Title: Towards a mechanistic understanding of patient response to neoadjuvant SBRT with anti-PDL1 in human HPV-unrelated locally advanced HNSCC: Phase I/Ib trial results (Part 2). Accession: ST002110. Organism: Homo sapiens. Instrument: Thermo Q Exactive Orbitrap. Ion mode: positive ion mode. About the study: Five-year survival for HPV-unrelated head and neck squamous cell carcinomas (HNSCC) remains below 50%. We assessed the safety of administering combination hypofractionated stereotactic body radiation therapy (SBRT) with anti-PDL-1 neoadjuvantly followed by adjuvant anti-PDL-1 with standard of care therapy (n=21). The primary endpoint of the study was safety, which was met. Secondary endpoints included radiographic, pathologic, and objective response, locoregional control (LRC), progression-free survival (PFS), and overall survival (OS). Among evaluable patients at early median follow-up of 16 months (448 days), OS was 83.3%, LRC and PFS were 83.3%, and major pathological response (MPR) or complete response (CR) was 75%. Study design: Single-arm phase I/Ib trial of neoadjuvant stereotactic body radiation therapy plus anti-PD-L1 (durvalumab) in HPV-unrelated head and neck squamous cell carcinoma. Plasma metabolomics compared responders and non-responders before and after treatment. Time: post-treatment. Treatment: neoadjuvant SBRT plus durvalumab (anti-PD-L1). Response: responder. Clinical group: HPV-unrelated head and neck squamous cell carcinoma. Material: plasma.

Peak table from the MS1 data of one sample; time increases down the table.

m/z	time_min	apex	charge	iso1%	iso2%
237.954	1.15	8.4e4	-	-	-
266.086	1.15	4.3e4	-	-	-
142.984	1.15	4.1e4	-	-	-
144.043	1.15	3.5e4	-	-	-
133.097	1.15	3.2e4	-	-	-
184.026	1.15	3.1e4	-	-	-
96.515	1.15	2.9e4	-	-	-
232.953	1.15	2.8e4	-	-	-
201.976	1.15	2.8e4	-	-	-
324.946	1.15	2.7e4	-	-	-
214.988	1.15	2.6e4	-	-	-
140.011	1.15	2.6e4	-	-	-
98.955	1.15	2.0e4	-	-	-
266.123	1.16	1.3e5	-	-	-
133.975	1.16	9.8e4	-	-	-
100.039	1.16	6.4e4	-	-	-
83.068	1.16	6.3e4	-	-	-
222.081	1.16	5.6e4	-	-	-
99.014	1.16	5.4e4	-	-	-
179.093	1.16	3.7e4	-	-	-
83.085	1.16	3.1e4	-	-	-
172.018	1.16	2.9e4	-	-	-
344.014	1.16	2.7e4	-	-	-
138.980	1.16	2.6e4	-	-	-
369.351	1.16	2.6e4	-	-	-
185.153	1.16	2.4e4	-	-	-
160.097	1.16	2.3e4	-	-	-
111.044	1.16	2.1e4	-	-	-
226.073	1.16	4.0e4	-	-	-
79.042	1.17	4.1e5	-	-	-
225.075	1.17	3.3e4	-	-	-
251.074	1.18	4.6e4	-	-	-
142.987	1.18	3.6e4	-	-	-
298.895	1.18	2.5e4	-	-	-
114.964	1.18	2.1e4	-	-	-
167.013	1.18	2.7e5	-	-	-
303.921	1.18	3.5e4	-	-	-
102.536	1.18	3.3e4	-	-	-
254.067	1.18	3.3e4	-	-	-
139.963	1.18	3.1e4	-	-	-
367.991	1.18	2.8e4	-	-	-
223.080	1.19	5.3e4	-	-	-
99.092	1.19	2.9e4	-	-	-
338.035	1.19	2.3e4	-	-	-
131.534	1.19	4.4e5	-	-	-
122.547	1.19	8.7e4	-	-	-
132.035	1.19	4.2e4	-	-	-
183.029	1.19	2.9e4	-	-	-
96.961	1.19	2.3e4	-	-	-
174.957	1.20	4.7e5	-	-	-
252.071	1.20	4.3e5	-	-	-
130.008	1.20	2.8e5	-	-	-
177.952	1.20	2.1e5	-	-	-
151.035	1.20	1.8e5	-	-	-
154.967	1.20	1.1e5	-	-	-
244.154	1.20	1.1e5	-	-	-
194.096	1.20	5.0e4	-	-	-
167.047	1.20	4.1e4	-	-	-
211.136	1.20	4.0e4	-	-	-
208.191	1.20	3.8e4	-	-	-
203.994	1.20	3.1e4	-	-	-
193.989	1.20	3.0e4	-	-	-
237.945	1.20	3.0e4	-	-	-
228.232	1.20	2.8e4	-	-	-
124.039	1.20	2.6e4	-	-	-
110.009	1.20	2.5e4	-	-	-
197.992	1.20	2.4e4	-	-	-
120.024	1.21	2.1e5	-	-	-
201.008	1.21	1.7e5	-	-	-
229.055	1.21	7.3e4	-	-	-
142.967	1.21	3.5e4	-	-	-
101.011	1.21	3.3e4	-	-	-
205.045	1.21	2.8e4	-	-	-
126.972	1.22	3.9e5	-	-	-
148.018	1.22	1.5e5	-	-	-
111.968	1.22	5.1e4	-	-	-
208.039	1.22	3.0e4	-	-	-
333.914	1.22	2.8e4	-	-	-
155.991	1.22	2.6e4	-	-	-
132.066	1.22	2.4e4	-	-	-
324.883	1.22	2.2e4	-	-	-
158.003	1.23	4.7e5	1	5	-
346.009	1.23	3.9e5	-	-	-
182.029	1.23	3.7e5	-	-	-
200.972	1.23	3.2e5	-	-	-
140.996	1.23	2.2e5	-	-	-
199.029	1.23	1.0e5	-	-	-
99.959	1.23	9.7e4	-	-	-
349.007	1.23	8.9e4	-	-	-
133.930	1.23	6.7e4	-	-	-
131.930	1.23	5.7e4	-	-	-
199.999	1.23	4.0e4	-	-	-
113.107	1.23	2.9e4	-	-	-
86.084	1.23	2.8e4	-	-	-
112.076	1.23	2.7e4	-	-	-
100.513	1.23	1.6e5	-	-	-
151.075	1.23	2.5e4	-	-	-
125.986	1.24	2.0e5	-	-	-
100.957	1.24	5.3e4	-	-	-
142.097	1.24	2.6e4	-	-	-
159.084	1.24	2.3e4	-	-	-
181.033	1.26	4.0e4	-	-	-
195.138	1.26	2.6e4	-	-	-
313.998	1.26	2.5e4	-	-	-
116.082	1.26	2.1e4	-	-	-
94.045	1.27	1.8e5	-	-	-
111.055	1.27	4.1e4	-	-	-
125.530	1.27	3.9e4	-	-	-
99.055	1.28	6.3e4	-	-	-
111.092	1.28	5.0e4	-	-	-
124.978	1.28	2.6e4	-	-	-
101.011	1.28	2.6e4	-	-	-
102.066	1.29	3.2e4	-	-	-
97.040	1.29	2.5e4	-	-	-
187.931	1.29	2.3e4	-	-	-
137.096	1.29	2.2e4	-	-	-
185.154	1.29	1.9e4	-	-	-
70.029	1.30	5.3e4	-	-	-
138.980	1.30	2.4e4	-	-	-
161.970	1.31	1.5e5	-	-	-
131.082	1.31	1.5e5	-	-	-
193.965	1.31	7.0e4	-	-	-
189.959	1.31	7.0e4	-	-	-
97.514	1.31	6.3e4	-	-	-
128.019	1.31	4.2e4	-	-	-
158.972	1.31	3.4e4	-	-	-
164.995	1.31	3.0e4	-	-	-
169.997	1.31	3.0e4	-	-	-
101.011	1.31	2.9e4	-	-	-
303.921	1.31	2.9e4	-	-	-
224.988	1.31	2.7e4	-	-	-
152.003	1.31	2.6e4	-	-	-
159.084	1.31	2.5e4	-	-	-
329.005	1.31	2.0e4	-	-	-
172.956	1.32	3.2e5	-	-	-
116.972	1.32	1.7e5	-	-	-
98.071	1.32	7.3e4	-	-	-
149.940	1.32	5.5e4	-	-	-
155.974	1.32	4.7e4	-	-	-
298.894	1.32	2.9e4	-	-	-
201.972	1.32	2.8e4	-	-	-
166.004	1.32	1.7e4	-	-	-
270.900	1.32	2.5e4	-	-	-
108.517	1.33	2.2e5	-	-	-
109.515	1.33	9.0e4	-	-	-
114.971	1.33	2.8e4	-	-	-
152.071	1.33	2.6e4	-	-	-
101.096	1.33	2.4e4	-	-	-
214.988	1.33	2.3e4	-	-	-
125.060	1.33	2.3e4	-	-	-
116.966	1.34	6.2e4	-	-	-
331.915	1.34	4.0e4	-	-	-
97.040	1.34	2.4e4	-	-	-
137.964	1.34	2.0e4	-	-	-
171.138	1.34	2.0e4	-	-	-
99.531	1.34	1.2e5	-	-	-
129.066	1.34	4.3e4	-	-	-
94.065	1.34	2.7e4	-	-	-
97.065	1.34	2.3e4	-	-	-
88.023	1.35	3.0e4	-	-	-
703.824	1.35	2.5e4	-	-	-
119.081	1.35	6.2e4	-	-	-
140.082	1.35	4.9e4	-	-	-
91.050	1.35	2.8e4	-	-	-
828.785	1.35	2.7e4	-	-	-
145.954	1.36	6.1e4	-	-	-
103.087	1.36	5.5e4	-	-	-
220.051	1.36	2.6e4	-	-	-
99.092	1.36	2.4e4	-	-	-
85.028	1.36	2.3e4	-	-	-
151.941	1.37	6.9e4	-	-	-
163.965	1.37	6.0e4	-	-	-
135.970	1.37	5.0e4	-	-	-
408.041	1.37	3.9e4	-	-	-
209.154	1.37	2.3e4	-	-	-
123.117	1.37	2.2e4	-	-	-
161.003	1.37	3.9e4	-	-	-
241.216	1.37	2.2e4	-	-	-
138.986	1.38	1.7e5	-	-	-
140.983	1.38	1.1e5	-	-	-
201.976	1.38	2.8e4	-	-	-
189.997	1.38	2.6e4	-	-	-
141.959	1.38	4.6e5	-	-	-
162.967	1.38	4.2e5	-	-	-
199.988	1.38	4.1e5	-	-	-
162.998	1.38	3.5e5	-	-	-
171.993	1.38	3.1e5	-	-	-
134.972	1.38	3.0e5	-	-	-
190.993	1.38	2.7e5	-	-	-
143.959	1.38	1.5e5	-	-	-
167.977	1.38	1.4e5	-	-	-
194.975	1.38	1.3e5	-	-	-
141.979	1.38	1.1e5	-	-	-
126.103	1.38	9.4e4	-	-	-
100.087	1.38	4.6e4	-	-	-
169.960	1.38	3.8e4	-	-	-
162.002	1.38	3.7e4	-	-	-
125.529	1.38	3.3e4	-	-	-
182.022	1.38	3.2e4	-	-	-
187.984	1.38	3.0e4	-	-	-
98.955	1.38	2.9e4	-	-	-
353.037	1.38	2.9e4	-	-	-
145.980	1.38	2.8e4	-	-	-
356.010	1.38	2.7e4	-	-	-
211.136	1.38	2.7e4	-	-	-
121.971	1.38	2.6e4	-	-	-
376.878	1.38	2.6e4	-	-	-
191.956	1.38	2.5e4	-	-	-
213.185	1.38	2.3e4	-	-	-
151.075	1.38	2.2e4	-	-	-
190.979	1.39	3.2e5	-	-	-
533.937	1.39	2.9e5	-	-	-
137.987	1.39	2.7e5	-	-	-
75.055	1.39	2.2e5	-	-	-
159.969	1.39	1.9e5	-	-	-
149.953	1.39	1.8e5	-	-	-
192.976	1.39	1.8e5	-	-	-
117.970	1.39	1.4e5	-	-	-
176.972	1.39	1.1e5	-	-	-
176.013	1.39	9.4e4	-	-	-
151.950	1.39	9.1e4	-	-	-
88.039	1.39	8.6e4	-	-	-
180.950	1.39	7.0e4	-	-	-
167.963	1.39	5.9e4	-	-	-
99.014	1.39	5.5e4	-	-	-
171.959	1.39	4.9e4	-	-	-
197.992	1.39	3.2e4	-	-	-
70.492	1.39	2.8e4	-	-	-
170.961	1.39	2.7e4	-	-	-
108.067	1.39	2.6e4	-	-	-
153.033	1.39	2.5e4	-	-	-
195.088	1.39	2.5e4	-	-	-
114.964	1.39	2.3e4	-	-	-
510.862	1.40	1.2e5	-	-	-
136.062	1.40	4.5e4	-	-	-
156.966	1.40	4.4e4	-	-	-
117.066	1.40	4.1e4	-	-	-
384.965	1.40	4.1e4	-	-	-
118.050	1.40	3.6e4	-	-	-
367.991	1.40	2.9e4	-	-	-
148.977	1.40	1.1e5	-	-	-
657.819	1.40	1.0e5	-	-	-
143.997	1.40	7.7e4	-	-	-
153.948	1.40	5.9e4	-	-	-
259.069	1.40	2.3e4	-	-	-
131.974	1.41	1.8e5	-	-	-
188.998	1.41	2.8e4	-	-	-
144.043	1.41	2.1e4	-	-	-
534.941	1.42	4.1e4	-	-	-
139.123	1.42	3.3e4	-	-	-
99.013	1.42	5.0e4	-	-	-
152.071	1.43	2.9e4	-	-	-
186.956	1.43	2.2e5	-	-	-
227.983	1.43	8.4e4	-	-	-
118.967	1.43	8.0e4	-	-	-
189.980	1.43	3.4e4	-	-	-
173.081	1.43	3.4e4	-	-	-
189.043	1.43	3.3e4	-	-	-
126.055	1.43	2.4e4	-	-	-
121.035	1.43	2.4e4	-	-	-
171.138	1.43	2.3e4	-	-	-
130.966	1.44	1.3e5	-	-	-
99.044	1.44	1.0e5	-	-	-
180.990	1.44	6.1e4	-	-	-
183.989	1.44	4.8e4	-	-	-
246.042	1.44	3.8e4	-	-	-
115.954	1.44	3.3e4	-	-	-
139.112	1.44	3.1e4	-	-	-
152.128	1.44	2.8e4	-	-	-
181.122	1.44	2.3e4	-	-	-
97.065	1.44	2.3e4	-	-	-
210.024	1.46	1.7e5	-	-	-
112.520	1.46	8.1e4	-	-	-
148.097	1.46	5.9e4	-	-	-
140.962	1.46	4.6e4	-	-	-
159.113	1.46	4.2e4	-	-	-
132.035	1.46	3.8e4	-	-	-
151.075	1.46	2.7e4	-	-	-
91.054	1.46	2.5e4	-	-	-
138.980	1.46	2.2e4	-	-	-
100.014	1.46	8.0e4	-	-	-
180.034	1.46	4.2e4	-	-	-
127.075	1.48	5.1e4	-	-	-
120.102	1.48	4.3e4	-	-	-
83.085	1.48	3.2e4	-	-	-
703.824	1.48	2.3e4	-	-	-
183.138	1.48	2.1e4	-	-	-
127.112	1.48	2.6e4	-	-	-
117.102	1.49	7.0e4	-	-	-
184.026	1.49	3.8e4	-	-	-
131.041	1.49	3.8e4	-	-	-
118.978	1.49	3.6e4	-	-	-
205.045	1.49	3.2e4	-	-	-
183.029	1.49	3.1e4	-	-	-
234.133	1.49	2.7e4	-	-	-
241.216	1.49	2.6e4	-	-	-
173.117	1.49	2.4e4	-	-	-
101.011	1.50	3.4e4	-	-	-
76.076	1.50	1.9e4	-	-	-
142.123	1.51	4.4e4	-	-	-
192.065	1.51	3.2e4	-	-	-
157.122	1.51	2.7e4	-	-	-
254.067	1.51	2.7e4	-	-	-
104.107	1.51	3.0e5	-	-	-
125.107	1.51	1.8e5	-	-	-
209.092	1.51	1.3e5	-	-	-
145.134	1.51	9.5e4	-	-	-
221.060	1.51	7.1e4	-	-	-
250.038	1.51	7.0e4	-	-	-
162.149	1.51	6.7e4	-	-	-
127.123	1.51	4.7e4	-	-	-
141.102	1.51	4.4e4	-	-	-
92.071	1.51	3.4e4	-	-	-
176.128	1.51	3.3e4	-	-	-
139.087	1.51	3.2e4	-	-	-
149.988	1.51	2.6e4	-	-	-
235.092	1.51	2.6e4	-	-	-
201.976	1.51	2.4e4	-	-	-
213.024	1.51	2.4e4	-	-	-
306.039	1.51	2.3e4	-	-	-
181.033	1.52	4.0e4	-	-	-
266.086	1.52	3.2e4	-	-	-
135.117	1.52	2.6e4	-	-	-
182.022	1.52	2.2e4	-	-	-
222.081	1.52	4.5e4	-	-	-
229.055	1.53	5.7e4	-	-	-
313.426	1.53	4.2e4	-	-	-
118.065	1.53	4.1e4	-	-	-
133.101	1.53	3.3e4	-	-	-
658.739	1.53	2.6e4	-	-	-
208.045	1.53	1.2e5	-	-	-
144.138	1.53	7.6e4	-	-	-
376.878	1.53	6.5e4	-	-	-
722.708	1.53	5.9e4	-	-	-
131.049	1.53	3.7e4	-	-	-
779.856	1.54	3.9e5	1	20	-
236.039	1.54	1.7e5	-	-	-
207.016	1.54	1.3e5	-	-	-
205.016	1.54	7.8e4	-	-	-
103.054	1.54	5.1e4	-	-	-
747.698	1.54	5.0e4	-	-	-
539.868	1.54	4.5e4	-	-	-
160.133	1.54	4.2e4	-	-	-
250.075	1.54	4.1e4	-	-	-
203.994	1.54	2.9e4	-	-	-
133.097	1.54	2.8e4	-	-	-
83.049	1.54	2.5e4	-	-	-
195.088	1.55	2.2e4	-	-	-
103.095	1.56	6.9e4	-	-	-
489.883	1.56	4.3e4	-	-	-
223.080	1.56	4.2e4	-	-	-
226.073	1.56	3.9e4	-	-	-
124.039	1.56	3.2e4	-	-	-
95.044	1.56	2.9e4	-	-	-
140.082	1.56	2.5e4	-	-	-
224.076	1.56	4.2e5	-	-	-
252.071	1.56	3.2e5	-	-	-
377.377	1.56	1.0e5	2	43	-
235.071	1.56	9.4e4	-	-	-
718.700	1.56	6.7e4	-	-	-
748.698	1.56	6.4e4	-	-	-
120.026	1.56	3.7e4	-	-	-
504.899	1.56	3.6e4	-	-	-
703.824	1.56	3.3e4	-	-	-
759.698	1.56	2.9e4	-	-	-
241.216	1.56	2.7e4	-	-	-
137.096	1.56	2.4e4	-	-	-
488.880	1.58	2.9e5	-	-	-
714.701	1.58	6.9e4	-	-	-
98.096	1.58	3.0e4	-	-	-
250.091	1.58	4.0e4	-	-	-
293.910	1.58	3.4e4	-	-	-
192.053	1.58	3.3e4	-	-	-
251.074	1.58	3.2e4	-	-	-
537.896	1.58	3.2e4	-	-	-
674.834	1.59	2.4e5	-	-	-
652.733	1.59	6.2e4	-	-	-
162.112	1.59	3.2e4	-	-	-
85.028	1.59	2.2e4	-	-	-
233.055	1.59	2.3e5	1	11	-
292.912	1.59	7.5e4	-	-	-
143.931	1.59	5.9e4	-	-	-
375.878	1.59	5.5e4	-	-	-
123.117	1.59	2.2e4	-	-	-
717.700	1.60	2.1e5	-	-	-
380.010	1.60	1.7e5	-	-	-
362.983	1.60	8.8e4	-	-	-
249.040	1.60	7.8e4	-	-	-
236.074	1.60	7.6e4	-	-	-
240.055	1.60	4.9e4	-	-	-
220.051	1.60	3.6e4	-	-	-
712.752	1.60	3.1e4	-	-	-
128.019	1.60	2.4e4	-	-	-
716.701	1.60	1.2e5	-	-	-
674.808	1.60	7.7e4	-	-	-
318.956	1.60	6.8e4	-	-	-
731.705	1.60	4.7e4	-	-	-
157.086	1.60	3.7e4	-	-	-
94.065	1.60	3.6e4	-	-	-
707.670	1.60	3.5e4	-	-	-
